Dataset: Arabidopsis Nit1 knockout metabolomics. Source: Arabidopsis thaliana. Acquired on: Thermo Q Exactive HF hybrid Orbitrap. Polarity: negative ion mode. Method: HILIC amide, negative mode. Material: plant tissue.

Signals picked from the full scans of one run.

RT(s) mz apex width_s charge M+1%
487 129.0183 2.3e6 3 1 5
487 173.0925 2.3e6 3 1 9
487 295.1036 2.0e6 2 1 11
487 419.1412 1.1e6 2 1 13
487 163.0240 9.5e5 4 - -
487 87.0075 8.7e5 4 - -
487 321.0589 8.3e5 4 1 7
487 347.0387 8.0e5 4 1 6
487 184.0245 7.9e5 4 - -
487 375.1148 7.6e5 3 1 21
487 133.0085 7.1e5 3 - -
487 389.1306 6.2e5 3 - -
487 193.0349 5.1e5 4 - -
487 252.0257 4.8e5 3 - -
487 345.1041 4.2e5 4 - -
487 186.0378 4.1e5 6 - -
487 244.9598 4.1e5 5 - -
487 195.9624 4.0e5 6 - -
487 402.1621 3.7e5 2 - -
487 401.0942 3.4e5 4 - -
487 142.9977 3.2e5 14 - -
487 144.0294 3.1e5 3 - -
487 305.0452 3.1e5 3 - -
487 88.9868 2.9e5 4 - -
487 253.0388 2.9e5 6 - -
487 358.1361 2.7e5 2 - -
488 133.0416 1.3e6 4 - -
488 132.9862 1.3e6 2 - -
488 160.0607 1.2e6 2 - -
488 204.0873 1.1e6 2 - -
488 133.0399 9.7e5 4 - -
488 72.9918 8.4e5 3 - -
488 320.0543 8.2e5 2 - -
488 259.0914 7.7e5 4 - -
488 230.0434 6.8e5 3 - -
488 395.1194 6.3e5 3 1 10
488 175.0606 5.5e5 4 - -
488 255.0003 5.0e5 6 - -
488 85.0282 4.3e5 3 - -
488 351.1299 4.2e5 2 - -
488 189.0036 3.9e5 2 - -
488 119.0469 3.9e5 3 - -
488 156.0295 3.8e5 4 - -
488 301.0204 3.7e5 6 - -
488 237.0615 3.4e5 5 - -
488 221.0488 3.1e5 4 - -
488 160.0243 2.0e6 1 - -
488 370.0994 1.2e6 2 - -
488 132.9839 8.7e5 2 - -
488 72.0078 5.4e5 3 - -
488 204.0510 4.8e5 2 - -
488 272.0182 3.3e5 3 - -
488 326.0733 3.2e5 3 - -
488 275.0654 3.2e5 3 - -
488 220.0646 3.0e5 3 - -
489 215.0229 1.4e6 4 - -
489 131.0340 1.3e6 4 - -
489 203.1034 4.4e5 3 - -
489 568.0839 3.2e5 3 - -
490 243.0623 1.3e6 4 1 10
490 205.0350 1.1e6 2 - -
490 286.0572 6.4e5 2 - -
491 221.0300 3.4e5 3 - -
491 128.0343 2.3e6 9 - -
491 131.0340 1.2e6 1 - -
491 105.0182 6.7e5 4 - -
491 146.9650 4.3e5 4 - -
491 237.0075 2.8e5 8 - -
492 265.0568 6.2e5 2 - -
492 217.9916 3.9e5 6 - -
493 124.0063 3.0e6 2 - -
493 231.0986 1.1e6 5 1 9
493 166.0172 2.1e6 2 1 4
493 132.0657 2.0e6 2 1 6
493 110.9842 8.4e5 5 - -
494 160.0607 3.8e6 3 1 6
494 312.0954 1.8e6 5 1 10
494 204.0510 6.6e5 4 1 10
495 91.0025 2.1e6 3 1 3
495 256.0828 6.9e5 3 1 15
495 188.0559 1.3e6 4 1 7
495 300.0728 8.7e5 3 - -
495 271.0688 6.2e5 2 - -
495 353.0366 4.5e5 5 - -
495 122.0237 3.7e5 3 - -
495 224.0774 2.9e5 5 - -
496 89.0232 2.1e6 2 - -
496 146.9650 1.2e6 3 - -
496 105.0182 1.0e6 3 - -
496 103.0025 9.9e5 3 - -
496 237.0438 7.6e5 3 - -
496 339.0937 7.2e5 3 1 8
496 72.9918 7.2e5 3 - -
496 220.0462 5.0e5 2 - -
496 75.0074 4.9e5 3 - -
496 117.0182 4.1e5 3 - -
496 385.0993 4.1e5 3 - -
496 85.0282 3.5e5 4 - -
496 271.0100 2.8e5 3 - -
496 308.9923 2.8e5 2 - -
496 505.1423 2.7e5 2 - -
496 207.0507 3.2e6 3 1 9
496 131.0340 3.2e6 3 1 4
496 193.0349 2.9e6 3 1 8
496 163.0604 2.4e6 3 1 7
496 173.0925 2.3e6 2 - -
496 187.9413 2.0e6 10 - -
496 402.0894 1.9e6 2 1 15
496 71.0125 1.9e6 3 - -
496 173.0085 1.4e6 3 1 6
496 174.0402 8.9e5 3 - -
496 254.0156 8.3e5 3 - -
496 290.0887 8.3e5 3 - -
496 337.0782 7.2e5 2 - -
496 177.0399 5.9e5 3 - -
496 175.0606 5.4e5 4 - -
496 236.0889 5.1e5 3 - -
496 321.0832 4.9e5 4 - -
496 205.0714 4.1e5 3 - -
496 308.0740 4.0e5 2 - -
496 113.0233 3.9e5 5 - -
496 374.0943 3.8e5 3 - -
496 248.9219 3.5e5 3 - -
496 245.0780 3.4e5 2 - -
496 229.9371 3.2e5 11 - -
496 376.1099 3.0e5 3 - -
496 385.0450 2.9e5 2 - -
496 239.0595 2.9e5 3 - -
496 335.0262 2.8e5 5 - -
496 158.0452 2.8e5 3 - -
496 531.1212 2.7e5 2 - -
497 74.0235 2.5e6 3 - -
497 233.0238 3.2e5 2 - -
497 245.1144 6.0e5 3 - -
497 232.9312 6.0e5 11 - -
497 307.0674 3.2e5 2 - -
497 220.0646 2.8e5 3 - -
497 453.1020 1.6e6 7 1 13
497 515.2099 4.8e5 2 - -
498 607.1742 3.7e5 3 1 35
499 91.0025 1.8e6 5 - -
499 281.0881 1.4e6 3 - -
499 515.1622 8.0e5 3 - -
499 96.7784 3.1e6 3 - -
499 477.1481 2.8e6 4 1 23
499 96.7804 1.7e6 3 - -
499 729.2326 1.2e6 2 1 29
499 85.2770 1.1e6 3 - -
499 460.1677 1.0e6 3 - -
499 623.2050 8.3e5 3 1 35
499 75.9145 6.8e5 3 - -
499 85.2786 5.8e5 3 - -
499 97.0292 5.0e5 3 - -
499 470.1519 3.2e5 3 - -
500 491.1625 4.2e6 3 1 20
500 521.1729 3.2e6 3 1 17
500 533.1366 3.0e6 6 1 16
500 549.1682 1.5e6 4 1 28
500 101.0260 1.0e6 3 - -
500 61.9862 9.3e5 3 - -
500 154.9977 9.0e5 7 - -
500 505.1781 8.5e5 2 - -
500 101.0277 5.7e5 4 - -
500 663.2001 4.8e5 3 - -
500 119.0339 3.3e5 2 - -
500 489.1466 3.2e5 5 - -
500 261.0730 2.8e5 3 - -
500 311.0987 2.5e6 2 1 15
500 502.1785 1.5e6 2 - -
500 577.1630 1.1e6 6 - -
500 431.1045 7.1e5 3 - -
500 377.9803 3.0e5 3 - -
500 160.0607 1.5e6 3 - -
501 133.0071 5.7e5 5 - -
501 91.0025 2.0e6 6 - -
501 345.0830 8.9e5 2 1 17
501 588.1557 7.9e5 3 1 29
501 455.1026 6.8e5 7 1 15
501 385.0993 4.2e5 3 - -
501 534.1872 3.7e5 2 - -
501 248.9220 2.8e5 4 - -
502 192.0694 6.8e5 3 - -
502 226.0389 1.1e6 3 - -
502 227.9366 2.7e5 6 - -
503 174.0401 1.8e6 2 1 6
503 447.1362 7.8e5 3 1 19
503 218.0304 2.8e5 2 - -
503 359.1200 4.1e6 3 1 14
503 538.1786 3.6e5 3 - -
503 523.1893 3.4e5 4 - -
504 531.2051 2.1e6 3 1 22
504 105.0182 7.0e5 2 - -
504 479.1625 6.6e5 5 1 17
504 217.0352 5.4e5 2 - -
504 505.1420 3.7e5 4 - -
504 503.2103 3.4e5 3 - -
505 274.0661 2.9e5 3 - -
505 171.0768 2.8e5 4 - -
506 164.0379 4.6e5 3 - -
506 579.1803 5.1e5 2 - -
